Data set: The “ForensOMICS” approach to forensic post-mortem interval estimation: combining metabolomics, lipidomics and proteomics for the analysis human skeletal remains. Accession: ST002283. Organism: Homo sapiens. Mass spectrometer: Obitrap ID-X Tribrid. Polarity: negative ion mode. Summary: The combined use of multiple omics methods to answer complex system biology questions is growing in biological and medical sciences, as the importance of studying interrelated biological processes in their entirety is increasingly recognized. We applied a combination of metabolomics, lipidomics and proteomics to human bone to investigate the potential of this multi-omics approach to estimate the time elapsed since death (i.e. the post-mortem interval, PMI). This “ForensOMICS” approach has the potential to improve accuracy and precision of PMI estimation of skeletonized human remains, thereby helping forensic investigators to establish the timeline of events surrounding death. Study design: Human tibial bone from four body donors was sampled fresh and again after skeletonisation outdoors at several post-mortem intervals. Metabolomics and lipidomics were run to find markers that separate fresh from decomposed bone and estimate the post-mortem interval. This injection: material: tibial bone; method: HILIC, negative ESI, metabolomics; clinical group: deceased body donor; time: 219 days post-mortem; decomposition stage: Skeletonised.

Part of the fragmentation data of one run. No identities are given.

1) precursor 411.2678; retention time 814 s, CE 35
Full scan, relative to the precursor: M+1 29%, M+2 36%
78.918 (999), 387.465 (458), 162.183 (439), 205.031 (395), 74.906 (384), 397.811 (379), 132.962 (378), 122.165 (370), 102.937 (367)

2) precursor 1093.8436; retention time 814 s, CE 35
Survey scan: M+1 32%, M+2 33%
765.973 (999), 943.119 (781), 223.945 (779), 150.058 (546)

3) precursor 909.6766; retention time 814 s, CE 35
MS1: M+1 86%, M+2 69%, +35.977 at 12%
395.805 (999), 855.577 (910), 170.856 (796), 296.355 (780), 126.104 (592), 103.998 (466), 93.044 (426), 93.895 (394)

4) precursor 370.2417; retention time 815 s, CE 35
112.985 (999), 313.238 (413), 200.236 (408), 197.026 (393), 292.017 (377), 122.144 (365), 310.244 (343), 69.008 (327)

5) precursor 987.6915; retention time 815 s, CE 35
941.780 (999), 112.985 (40), 687.488 (34), 932.154 (26), 637.808 (25), 530.038 (25), 843.636 (25), 431.139 (24), 190.972 (20), 132.025 (16), 112.002 (16), 129.118 (15)

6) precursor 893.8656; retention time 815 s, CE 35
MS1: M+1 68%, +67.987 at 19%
893.865 (999), 269.247 (167), 388.935 (132), 295.012 (127), 225.108 (123), 145.891 (120), 254.998 (119), 227.104 (112), 153.027 (109), 133.038 (95), 107.006 (79), 124.844 (78), 108.084 (76), 97.109 (63)

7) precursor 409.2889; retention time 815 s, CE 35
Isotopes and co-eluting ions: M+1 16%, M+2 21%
173.408 (999), 101.056 (156), 69.180 (141), 111.284 (138), 146.164 (135), 68.743 (130), 94.546 (130), 89.336 (127)

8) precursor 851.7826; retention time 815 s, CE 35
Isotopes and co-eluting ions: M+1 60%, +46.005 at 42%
851.781 (999), 419.423 (445), 481.427 (398), 470.503 (390), 584.331 (380), 430.436 (378), 201.903 (362), 701.899 (337), 262.874 (336), 471.653 (328), 156.850 (245), 140.160 (238)

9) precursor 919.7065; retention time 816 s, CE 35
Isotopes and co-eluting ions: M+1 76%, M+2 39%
742.606 (999), 874.702 (500), 741.604 (194), 610.509 (30), 628.520 (24), 760.618 (18), 794.559 (13), 627.516 (11), 458.705 (10), 740.601 (10)

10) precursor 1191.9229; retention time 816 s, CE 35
1055.866 (999), 1013.819 (972), 997.788 (189), 333.887 (180), 1050.892 (175), 490.315 (164), 365.903 (164), 277.968 (154), 249.158 (152), 175.838 (147), 370.190 (147), 169.792 (126), 191.068 (126)

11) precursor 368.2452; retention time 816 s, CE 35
224.076 (999), 324.091 (988), 296.097 (885), 199.045 (613), 183.843 (378), 75.942 (375), 336.340 (352), 194.825 (334)

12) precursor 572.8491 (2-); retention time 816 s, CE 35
173.408 (999), 164.926 (774), 368.887 (718), 147.310 (676), 174.955 (643), 300.900 (524), 232.914 (501), 242.942 (454), 173.399 (376), 526.338 (367), 147.320 (360), 147.329 (257), 147.291 (239), 926.406 (228)
